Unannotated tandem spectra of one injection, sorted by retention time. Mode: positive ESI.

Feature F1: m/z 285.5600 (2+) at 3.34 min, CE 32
{55.019, 22}
{57.034, 31}
{85.029, 52}
{115.039, 53}
{133.049, 123}
{140.002, 41}
{153.041, 999}
{154.046, 45}
{167.998, 38}
{186.009, 50}
{204.021, 27}
{239.306, 22}
{256.703, 25}
{257.086, 26}
{258.068, 28}
{268.983, 82}
{270.975, 29}
{303.086, 87}

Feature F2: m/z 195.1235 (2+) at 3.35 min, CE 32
{72.937, 92}
{84.044, 313}
{84.081, 254}
{86.097, 677}
{105.936, 136}
{106.260, 91}
{106.573, 95}
{125.072, 129}
{129.102, 999}
{135.079, 118}
{149.961, 161}
{163.116, 133}
{180.870, 83}
{240.135, 162}

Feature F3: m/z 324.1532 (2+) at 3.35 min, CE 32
{50.501, 205}
{67.192, 190}
{84.045, 242}
{88.040, 332}
{170.084, 234}
{187.109, 999}
{222.042, 222}
{403.634, 285}
{433.207, 719}

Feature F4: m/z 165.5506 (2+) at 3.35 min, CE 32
{103.054, 28}
{120.081, 999}
{131.049, 37}

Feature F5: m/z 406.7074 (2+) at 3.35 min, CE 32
{70.065, 168}
{84.080, 64}
{86.097, 138}
{110.071, 67}
{112.930, 45}
{120.081, 242}
{129.103, 48}
{129.998, 143}
{130.982, 108}
{184.940, 100}
{216.051, 47}
{244.003, 999}
{259.998, 977}
{272.020, 45}
{331.092, 73}
{365.098, 52}
{375.080, 73}
{378.436, 46}

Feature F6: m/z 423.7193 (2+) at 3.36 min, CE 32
{70.065, 49}
{84.044, 148}
{86.096, 74}
{102.055, 80}
{110.071, 45}
{154.969, 47}
{175.120, 56}
{241.084, 37}
{294.677, 65}
{358.172, 197}
{358.675, 40}
{367.176, 207}
{367.680, 47}
{402.198, 38}
{405.709, 57}
{414.715, 415}
{415.214, 149}
{423.719, 999}

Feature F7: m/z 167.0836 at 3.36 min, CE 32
{104.058, 25}
{120.081, 137}
{121.084, 999}
{132.053, 40}

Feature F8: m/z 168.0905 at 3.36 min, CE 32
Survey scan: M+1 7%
{103.054, 25}
{105.061, 21}
{120.081, 999}
{121.084, 286}
{122.088, 886}
{133.055, 59}
{151.066, 26}
{168.092, 100}

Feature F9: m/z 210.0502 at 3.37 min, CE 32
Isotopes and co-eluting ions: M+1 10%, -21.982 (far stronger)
{164.056, 17}
{192.051, 20}
{210.050, 999}

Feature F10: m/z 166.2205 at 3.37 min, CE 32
{103.054, 31}
{120.081, 999}
{131.049, 33}

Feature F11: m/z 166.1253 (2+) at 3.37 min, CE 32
{103.054, 25}
{120.081, 999}
{131.049, 36}

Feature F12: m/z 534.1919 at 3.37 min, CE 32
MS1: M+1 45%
{56.965, 64}
{176.037, 59}
{204.033, 176}
{210.052, 25}
{222.044, 464}
{240.054, 100}
{351.103, 38}
{369.112, 999}
{387.124, 25}

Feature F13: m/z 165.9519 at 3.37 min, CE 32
{103.054, 37}
{120.081, 999}
{131.049, 32}

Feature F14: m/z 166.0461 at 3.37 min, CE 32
{103.054, 36}
{120.081, 999}
{131.049, 33}

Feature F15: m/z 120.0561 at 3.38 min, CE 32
{91.054, 76}
{93.070, 289}
{103.054, 999}
{118.066, 29}

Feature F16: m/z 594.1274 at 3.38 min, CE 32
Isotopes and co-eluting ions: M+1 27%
{210.050, 999}
{211.054, 23}
{407.067, 37}
{594.128, 126}

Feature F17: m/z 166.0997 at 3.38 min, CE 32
{103.054, 29}
{120.081, 999}
{131.049, 35}

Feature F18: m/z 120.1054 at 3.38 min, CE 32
{91.054, 78}
{93.070, 266}
{103.054, 999}
{118.065, 29}

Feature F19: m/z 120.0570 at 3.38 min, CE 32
{91.054, 84}
{93.070, 279}
{103.054, 999}
{118.065, 26}

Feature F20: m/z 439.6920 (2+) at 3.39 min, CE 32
{84.045, 144}
{84.081, 103}
{102.055, 81}
{110.071, 706}
{129.102, 110}
{130.050, 277}
{136.076, 288}
{147.077, 435}
{195.086, 144}
{198.124, 78}
{226.120, 54}
{290.162, 57}
{293.111, 66}
{310.140, 185}
{390.703, 999}
{391.205, 317}
{439.693, 271}
{643.338, 61}

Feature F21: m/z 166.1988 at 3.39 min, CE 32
{103.054, 29}
{120.081, 999}
{121.084, 20}
{131.049, 32}

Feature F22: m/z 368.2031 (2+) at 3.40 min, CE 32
{70.065, 76}
{84.045, 47}
{86.096, 64}
{98.060, 47}
{99.044, 59}
{115.087, 39}
{117.055, 96}
{134.081, 72}
{180.087, 116}
{204.035, 45}
{222.045, 146}
{240.055, 38}
{302.656, 74}
{311.661, 316}
{312.165, 75}
{359.198, 160}
{359.697, 54}
{368.203, 999}

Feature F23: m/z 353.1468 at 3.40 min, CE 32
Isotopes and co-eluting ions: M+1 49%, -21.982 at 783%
{63.907, 22}
{84.044, 32}
{84.081, 35}
{88.039, 22}
{110.072, 56}
{150.018, 56}
{156.077, 26}
{159.206, 23}
{162.894, 21}
{178.050, 565}
{188.068, 252}
{196.060, 366}
{247.107, 103}
{265.118, 999}
{266.121, 33}
{335.868, 25}

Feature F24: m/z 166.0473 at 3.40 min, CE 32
{103.054, 28}
{120.081, 999}
{131.049, 36}

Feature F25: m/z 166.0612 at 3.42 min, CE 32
{103.054, 27}
{120.081, 999}
{131.049, 33}

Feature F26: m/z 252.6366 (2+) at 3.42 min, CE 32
{70.065, 99}
{84.045, 838}
{84.081, 254}
{86.096, 683}
{102.056, 118}
{129.102, 999}
{130.106, 65}
{132.102, 220}
{156.078, 67}
{198.124, 122}
{226.118, 202}
{235.119, 60}
{244.131, 166}
{260.198, 101}
{337.151, 108}
{355.161, 135}
{357.218, 61}
{375.223, 131}

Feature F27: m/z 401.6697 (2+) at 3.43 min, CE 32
{70.029, 237}
{70.065, 999}
{87.055, 585}
{88.039, 328}
{115.087, 97}
{116.071, 884}
{167.045, 108}
{168.029, 102}
{185.056, 347}
{196.061, 83}
{327.124, 83}
{401.672, 126}
{458.228, 127}
{459.181, 74}
{573.260, 320}
{574.248, 78}
{629.227, 74}
{688.286, 127}

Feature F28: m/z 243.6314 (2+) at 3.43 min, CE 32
{84.045, 819}
{84.081, 325}
{86.097, 761}
{104.107, 714}
{129.102, 999}
{132.102, 216}
{182.910, 85}
{183.913, 143}
{184.912, 133}
{185.910, 100}
{198.123, 148}
{200.917, 78}
{224.916, 92}
{226.069, 135}
{226.119, 303}
{229.000, 369}
{229.932, 196}
{337.150, 83}

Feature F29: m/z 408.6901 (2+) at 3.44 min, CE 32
{72.081, 221}
{84.044, 320}
{84.081, 428}
{101.071, 132}
{110.059, 166}
{128.071, 132}
{129.102, 999}
{134.045, 111}
{239.151, 111}
{240.134, 251}
{253.083, 137}
{262.139, 218}
{271.094, 118}
{328.114, 245}
{373.173, 133}
{399.186, 127}
{408.691, 572}
{427.181, 112}

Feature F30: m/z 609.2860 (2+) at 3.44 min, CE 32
{84.044, 69}
{84.081, 170}
{102.055, 118}
{129.102, 463}
{130.050, 107}
{140.071, 26}
{147.077, 97}
{186.124, 65}
{217.082, 35}
{234.108, 92}
{240.134, 63}
{548.265, 41}
{600.772, 34}
{609.287, 999}
{619.307, 50}
{652.299, 27}
{670.306, 39}
{984.469, 28}

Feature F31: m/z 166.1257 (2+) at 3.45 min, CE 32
{120.081, 999}
{131.049, 35}

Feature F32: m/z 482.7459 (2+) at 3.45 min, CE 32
{72.081, 78}
{83.061, 56}
{84.044, 230}
{84.081, 121}
{87.055, 89}
{88.040, 59}
{110.071, 999}
{129.102, 77}
{136.076, 258}
{164.119, 85}
{165.055, 106}
{182.080, 122}
{209.140, 216}
{237.135, 128}
{471.467, 63}
{478.467, 102}
{478.717, 84}
{482.742, 378}

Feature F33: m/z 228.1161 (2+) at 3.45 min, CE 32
{70.029, 341}
{74.024, 131}
{86.097, 125}
{110.071, 202}
{156.077, 665}
{159.077, 113}
{168.926, 85}
{183.912, 999}
{185.928, 101}
{200.140, 86}
{201.923, 346}
{203.938, 159}
{211.108, 110}
{213.922, 222}
{229.920, 96}
{229.998, 110}
{269.161, 120}
{340.199, 170}

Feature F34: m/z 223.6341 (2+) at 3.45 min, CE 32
{56.257, 24}
{56.263, 26}
{73.047, 46}
{84.081, 43}
{129.103, 163}
{191.002, 38}
{198.123, 37}
{207.033, 999}
{208.033, 210}
{209.012, 277}
{210.013, 63}
{210.990, 24}
{226.044, 902}
{226.122, 49}
{227.022, 331}
{228.024, 56}
{244.128, 40}
{375.222, 30}

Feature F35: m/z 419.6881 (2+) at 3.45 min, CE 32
{72.081, 999}
{84.044, 380}
{102.055, 155}
{110.071, 428}
{118.086, 630}
{129.102, 361}
{156.077, 224}
{173.056, 163}
{175.108, 344}
{181.061, 283}
{226.119, 190}
{227.066, 221}
{284.087, 390}
{337.150, 631}
{355.161, 857}
{362.172, 172}
{401.166, 316}
{419.688, 487}

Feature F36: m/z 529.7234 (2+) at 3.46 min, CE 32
{84.044, 530}
{84.081, 235}
{101.071, 250}
{110.072, 179}
{129.067, 167}
{129.102, 999}
{181.063, 223}
{186.123, 303}
{204.135, 170}
{227.067, 494}
{244.091, 502}
{261.155, 305}
{327.132, 177}
{348.190, 175}
{355.124, 523}
{445.240, 722}
{532.270, 337}
{704.319, 435}

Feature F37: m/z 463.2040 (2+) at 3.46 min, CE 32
{84.045, 86}
{84.081, 87}
{110.071, 999}
{129.102, 106}
{166.097, 272}
{187.109, 122}
{211.118, 74}
{339.174, 69}
{362.167, 69}
{396.684, 235}
{397.188, 101}
{405.692, 234}
{406.192, 78}
{410.681, 144}
{419.694, 84}
{454.196, 176}
{463.204, 965}
{683.301, 73}

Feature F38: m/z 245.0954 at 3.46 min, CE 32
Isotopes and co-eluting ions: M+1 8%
{70.065, 204}
{85.011, 224}
{98.060, 25}
{102.037, 910}
{104.107, 96}
{113.035, 120}
{116.071, 971}
{120.080, 36}
{142.086, 49}
{156.048, 173}
{164.898, 33}
{183.912, 65}
{201.921, 36}
{202.053, 108}
{218.868, 28}
{228.066, 28}
{230.995, 41}
{245.094, 999}

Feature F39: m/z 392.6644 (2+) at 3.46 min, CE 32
{70.065, 109}
{74.060, 90}
{84.044, 82}
{86.096, 999}
{87.055, 50}
{110.071, 114}
{116.071, 60}
{147.077, 52}
{149.023, 66}
{157.061, 55}
{175.072, 62}
{203.102, 63}
{219.134, 106}
{270.145, 417}
{270.207, 45}
{288.157, 118}
{375.184, 39}
{554.319, 50}

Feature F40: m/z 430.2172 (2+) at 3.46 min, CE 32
{84.044, 999}
{84.081, 767}
{110.072, 809}
{129.066, 309}
{129.103, 666}
{130.050, 678}
{133.060, 320}
{136.074, 307}
{147.076, 646}
{209.433, 408}
{674.950, 356}

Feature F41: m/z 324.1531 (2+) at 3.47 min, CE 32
{57.379, 134}
{70.065, 282}
{72.081, 595}
{84.044, 290}
{88.039, 368}
{102.055, 313}
{127.088, 230}
{129.103, 207}
{142.086, 177}
{165.968, 123}
{172.614, 169}
{174.706, 122}
{187.108, 999}
{212.891, 137}
{304.163, 133}
{415.185, 139}
{433.200, 678}
{565.912, 153}

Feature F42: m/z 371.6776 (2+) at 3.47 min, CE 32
{58.397, 150}
{70.065, 202}
{75.201, 141}
{84.045, 200}
{84.080, 498}
{86.096, 225}
{110.071, 600}
{129.103, 571}
{136.076, 241}
{178.049, 358}
{193.344, 162}
{196.061, 348}
{220.044, 184}
{265.120, 999}
{319.139, 173}
{337.915, 159}
{353.135, 563}

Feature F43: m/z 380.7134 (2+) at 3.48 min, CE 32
{72.081, 394}
{84.081, 192}
{86.096, 999}
{129.102, 795}
{147.076, 43}
{185.165, 946}
{186.124, 197}
{186.168, 65}
{213.160, 260}
{234.108, 82}
{297.156, 66}
{315.167, 58}
{384.189, 69}
{402.197, 90}
{419.226, 101}
{530.259, 130}
{548.268, 268}
{549.269, 43}

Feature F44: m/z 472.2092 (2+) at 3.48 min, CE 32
{70.065, 73}
{72.081, 66}
{84.045, 81}
{86.096, 46}
{102.055, 58}
{110.072, 833}
{115.087, 73}
{187.108, 176}
{225.096, 46}
{243.109, 48}
{405.690, 225}
{406.192, 74}
{414.696, 95}
{419.687, 139}
{463.206, 189}
{463.704, 70}
{472.209, 999}
{701.311, 81}

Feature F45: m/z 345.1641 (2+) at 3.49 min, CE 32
{70.065, 406}
{72.082, 67}
{86.096, 360}
{132.103, 140}
{141.104, 73}
{145.062, 125}
{156.102, 110}
{175.119, 107}
{183.114, 110}
{201.124, 999}
{202.127, 87}
{219.138, 68}
{229.118, 101}
{258.148, 108}
{272.137, 104}
{289.161, 430}
{404.196, 60}
{461.210, 402}

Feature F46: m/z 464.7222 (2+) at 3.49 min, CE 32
{65.588, 145}
{70.065, 999}
{84.045, 263}
{84.081, 175}
{110.071, 489}
{117.816, 150}
{129.102, 479}
{145.752, 152}
{199.072, 163}
{199.836, 136}
{464.719, 352}
{859.372, 221}

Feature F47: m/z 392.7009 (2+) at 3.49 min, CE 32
{70.028, 254}
{70.065, 999}
{74.060, 118}
{86.096, 320}
{87.055, 728}
{88.039, 270}
{110.071, 190}
{116.071, 770}
{149.023, 120}
{150.023, 99}
{166.097, 419}
{168.029, 122}
{185.055, 320}
{309.118, 120}
{326.145, 230}
{440.197, 141}
{441.172, 123}
{555.254, 345}

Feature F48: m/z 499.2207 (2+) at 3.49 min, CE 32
{84.044, 291}
{84.081, 182}
{86.097, 480}
{87.055, 119}
{88.039, 356}
{101.071, 126}
{110.071, 999}
{129.103, 155}
{136.075, 130}
{141.103, 110}
{155.118, 182}
{156.077, 350}
{183.113, 185}
{200.139, 765}
{226.079, 86}
{228.134, 246}
{249.099, 127}
{770.304, 226}

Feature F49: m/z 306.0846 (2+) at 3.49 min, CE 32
{56.262, 155}
{58.263, 158}
{61.070, 160}
{64.572, 144}
{70.065, 966}
{84.045, 638}
{86.097, 263}
{110.071, 999}
{128.755, 175}
{130.051, 192}
{135.628, 167}
{147.075, 179}
{169.059, 174}
{187.071, 278}
{187.327, 175}
{222.057, 447}
{450.520, 171}

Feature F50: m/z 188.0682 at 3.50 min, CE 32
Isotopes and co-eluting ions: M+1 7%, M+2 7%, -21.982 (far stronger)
{62.038, 157}
{81.945, 175}
{88.040, 226}
{114.111, 350}
{117.967, 160}
{129.092, 184}
{130.137, 146}
{142.105, 307}
{143.001, 196}
{145.996, 209}
{160.986, 246}
{173.994, 999}

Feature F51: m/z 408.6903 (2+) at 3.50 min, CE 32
{74.060, 184}
{84.044, 533}
{84.081, 234}
{102.055, 712}
{129.102, 999}
{130.050, 418}
{140.071, 636}
{147.076, 408}
{167.082, 205}
{185.092, 379}
{195.076, 187}
{213.086, 245}
{218.113, 151}
{240.135, 195}
{293.646, 158}
{346.210, 352}
{475.253, 213}
{586.278, 115}

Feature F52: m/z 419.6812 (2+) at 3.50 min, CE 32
{84.045, 86}
{84.081, 116}
{102.055, 137}
{110.072, 27}
{129.102, 377}
{130.050, 55}
{147.077, 63}
{195.076, 27}
{213.087, 27}
{240.138, 94}
{241.082, 43}
{258.147, 26}
{259.097, 31}
{346.209, 39}
{411.170, 46}
{419.681, 999}
{670.301, 45}
{816.371, 57}

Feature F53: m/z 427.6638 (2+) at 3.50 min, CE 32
{84.044, 145}
{84.080, 70}
{102.054, 72}
{165.102, 50}
{290.043, 57}
{296.099, 131}
{336.049, 63}
{341.621, 61}
{374.134, 48}
{383.140, 60}
{396.146, 62}
{396.643, 45}
{405.151, 100}
{405.649, 95}
{418.658, 100}
{419.153, 185}
{419.651, 58}
{427.664, 999}

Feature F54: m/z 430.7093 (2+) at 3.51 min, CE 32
{84.044, 999}
{84.081, 754}
{86.097, 220}
{88.040, 241}
{101.071, 319}
{102.055, 275}
{110.072, 384}
{129.067, 178}
{129.102, 683}
{130.050, 769}
{147.076, 975}
{201.124, 173}
{227.066, 142}
{244.089, 146}
{262.103, 287}
{454.232, 171}
{714.333, 145}
{838.344, 192}

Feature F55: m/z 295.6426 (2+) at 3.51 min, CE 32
{70.065, 254}
{72.081, 337}
{84.044, 101}
{84.081, 75}
{88.039, 268}
{102.055, 119}
{115.087, 221}
{127.087, 208}
{130.050, 107}
{142.086, 156}
{148.060, 150}
{152.074, 101}
{187.108, 999}
{211.113, 158}
{278.125, 116}
{358.172, 135}
{376.183, 669}
{377.184, 98}

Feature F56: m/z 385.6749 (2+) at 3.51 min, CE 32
{60.056, 69}
{70.065, 336}
{72.081, 160}
{84.045, 46}
{112.087, 208}
{113.071, 78}
{115.087, 165}
{116.071, 507}
{130.098, 48}
{158.093, 999}
{159.096, 55}
{175.119, 637}
{183.113, 722}
{184.116, 50}
{211.108, 77}
{297.192, 71}
{325.188, 47}
{368.194, 115}

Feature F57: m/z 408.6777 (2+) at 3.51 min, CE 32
{74.060, 193}
{84.045, 606}
{84.081, 304}
{102.055, 718}
{129.102, 999}
{130.050, 464}
{140.071, 647}
{147.076, 361}
{167.082, 196}
{185.092, 431}
{195.077, 207}
{213.087, 257}
{218.113, 200}
{240.135, 222}
{293.645, 177}
{346.208, 322}
{440.218, 166}
{475.252, 192}

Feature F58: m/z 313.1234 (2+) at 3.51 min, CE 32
{70.065, 109}
{91.054, 171}
{100.022, 105}
{110.071, 233}
{130.050, 88}
{146.027, 97}
{147.076, 104}
{149.025, 101}
{156.048, 120}
{209.104, 104}
{226.616, 74}
{281.051, 204}
{283.030, 84}
{290.120, 286}
{290.623, 72}
{297.048, 71}
{299.061, 999}
{355.172, 77}

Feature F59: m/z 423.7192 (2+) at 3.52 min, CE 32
{70.065, 175}
{84.044, 561}
{84.080, 158}
{88.039, 411}
{110.072, 676}
{124.039, 215}
{136.075, 510}
{141.066, 138}
{159.076, 418}
{165.055, 160}
{182.081, 190}
{358.168, 260}
{367.175, 170}
{414.715, 709}
{415.213, 209}
{423.722, 999}
{497.206, 140}
{502.888, 179}

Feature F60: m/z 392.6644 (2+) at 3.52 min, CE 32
{70.065, 747}
{84.045, 999}
{84.081, 575}
{86.097, 921}
{87.055, 448}
{101.072, 344}
{102.055, 535}
{110.071, 664}
{113.035, 765}
{116.071, 526}
{129.103, 364}
{149.024, 666}
{262.583, 317}
{275.591, 757}
{284.107, 388}
{341.613, 619}
{396.107, 378}
{459.177, 345}

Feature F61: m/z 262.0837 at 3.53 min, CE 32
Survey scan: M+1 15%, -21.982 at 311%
{218.094, 999}
{262.084, 182}

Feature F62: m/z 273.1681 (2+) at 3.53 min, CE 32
{72.081, 270}
{84.081, 311}
{86.096, 999}
{102.054, 62}
{129.103, 288}
{130.086, 155}
{147.113, 112}
{185.165, 432}
{186.125, 117}
{186.166, 64}
{202.912, 165}
{204.135, 414}
{230.906, 68}
{258.902, 385}
{315.167, 388}
{316.169, 72}
{333.175, 207}
{432.242, 216}

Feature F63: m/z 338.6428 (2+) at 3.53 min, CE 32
{70.065, 137}
{72.081, 407}
{74.006, 225}
{84.044, 450}
{101.071, 111}
{102.055, 242}
{110.071, 155}
{116.071, 542}
{124.076, 76}
{130.050, 664}
{147.076, 484}
{170.081, 224}
{171.076, 112}
{196.009, 224}
{200.038, 635}
{217.064, 999}
{259.091, 111}
{431.142, 108}

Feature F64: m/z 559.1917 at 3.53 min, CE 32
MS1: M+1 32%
{110.071, 20}
{218.094, 999}
{262.084, 808}
{262.148, 28}

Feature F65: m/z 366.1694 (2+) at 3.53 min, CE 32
{70.065, 120}
{84.044, 999}
{86.096, 239}
{87.055, 235}
{88.039, 453}
{101.071, 220}
{102.055, 377}
{130.050, 674}
{138.054, 184}
{141.102, 121}
{147.077, 442}
{168.066, 110}
{183.113, 136}
{200.140, 523}
{211.108, 122}
{226.083, 134}
{228.134, 309}
{243.109, 135}

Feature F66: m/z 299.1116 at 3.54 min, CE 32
{73.047, 20}
{166.072, 751}
{167.075, 999}
{265.020, 65}
{267.005, 38}
{268.995, 21}
{281.051, 238}
{283.034, 125}
{285.027, 49}

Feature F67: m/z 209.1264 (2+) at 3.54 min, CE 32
{70.065, 275}
{84.044, 505}
{86.096, 999}
{102.055, 77}
{112.087, 432}
{115.087, 75}
{120.576, 184}
{132.102, 89}
{134.574, 82}
{175.120, 68}
{176.984, 72}
{177.120, 93}
{209.129, 114}
{229.002, 72}
{240.145, 353}
{268.140, 630}
{269.140, 96}
{288.203, 268}

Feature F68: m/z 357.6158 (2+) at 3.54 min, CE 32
{84.045, 999}
{84.081, 949}
{87.055, 336}
{88.040, 453}
{102.055, 265}
{110.072, 478}
{129.102, 298}
{130.050, 312}
{130.067, 223}
{179.034, 256}
{200.141, 170}
{225.967, 334}
{293.098, 169}
{335.108, 177}
{346.488, 256}
{352.156, 566}
{352.486, 358}
{357.619, 318}

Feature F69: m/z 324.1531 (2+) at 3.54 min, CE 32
{70.029, 227}
{70.065, 206}
{72.081, 360}
{82.016, 81}
{84.045, 201}
{88.040, 149}
{102.055, 198}
{112.087, 96}
{127.086, 96}
{130.050, 102}
{148.062, 125}
{187.108, 999}
{196.113, 104}
{210.026, 92}
{241.131, 137}
{304.170, 110}
{433.201, 708}
{532.275, 182}

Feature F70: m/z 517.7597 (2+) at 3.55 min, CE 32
{72.081, 153}
{84.044, 568}
{84.081, 279}
{101.071, 200}
{102.055, 269}
{129.066, 619}
{129.101, 306}
{130.050, 501}
{147.077, 999}
{212.103, 145}
{240.094, 446}
{341.147, 145}
{410.171, 160}
{490.262, 574}
{589.324, 224}
{676.360, 235}
{777.409, 299}
{888.449, 151}

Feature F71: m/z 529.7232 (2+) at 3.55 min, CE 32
{84.045, 433}
{84.081, 202}
{101.071, 423}
{129.102, 833}
{181.061, 199}
{186.123, 308}
{204.134, 171}
{227.066, 420}
{244.092, 208}
{261.155, 303}
{348.189, 222}
{355.125, 488}
{370.212, 213}
{412.145, 171}
{445.240, 999}
{446.242, 167}
{647.299, 159}
{704.321, 315}

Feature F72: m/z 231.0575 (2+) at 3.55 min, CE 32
{57.034, 530}
{73.028, 487}
{75.044, 999}
{85.028, 387}
{110.976, 489}
{112.991, 531}
{113.035, 847}
{150.982, 312}
{168.103, 252}
{168.992, 769}
{185.014, 280}
{187.002, 930}
{223.003, 500}
{225.020, 280}
{229.015, 307}
{241.012, 374}
{243.029, 399}
{253.014, 299}

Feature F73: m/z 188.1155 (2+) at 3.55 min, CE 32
{69.070, 65}
{70.029, 999}
{74.024, 255}
{84.081, 780}
{86.096, 413}
{88.039, 42}
{101.107, 56}
{129.102, 793}
{130.089, 34}
{130.105, 43}
{132.102, 64}
{147.113, 201}
{173.994, 39}
{198.125, 44}
{226.116, 52}
{243.171, 186}
{260.197, 488}
{261.205, 47}

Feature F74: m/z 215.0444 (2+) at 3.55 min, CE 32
{70.065, 54}
{72.081, 345}
{112.991, 25}
{113.034, 38}
{116.071, 999}
{187.003, 29}

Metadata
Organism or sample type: Homo sapiens
Acquired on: Thermo Q Exactive HF-X Orbitrap
Clinical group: normal semen quality
Material: seminal plasma
Birth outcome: Live birth
Sample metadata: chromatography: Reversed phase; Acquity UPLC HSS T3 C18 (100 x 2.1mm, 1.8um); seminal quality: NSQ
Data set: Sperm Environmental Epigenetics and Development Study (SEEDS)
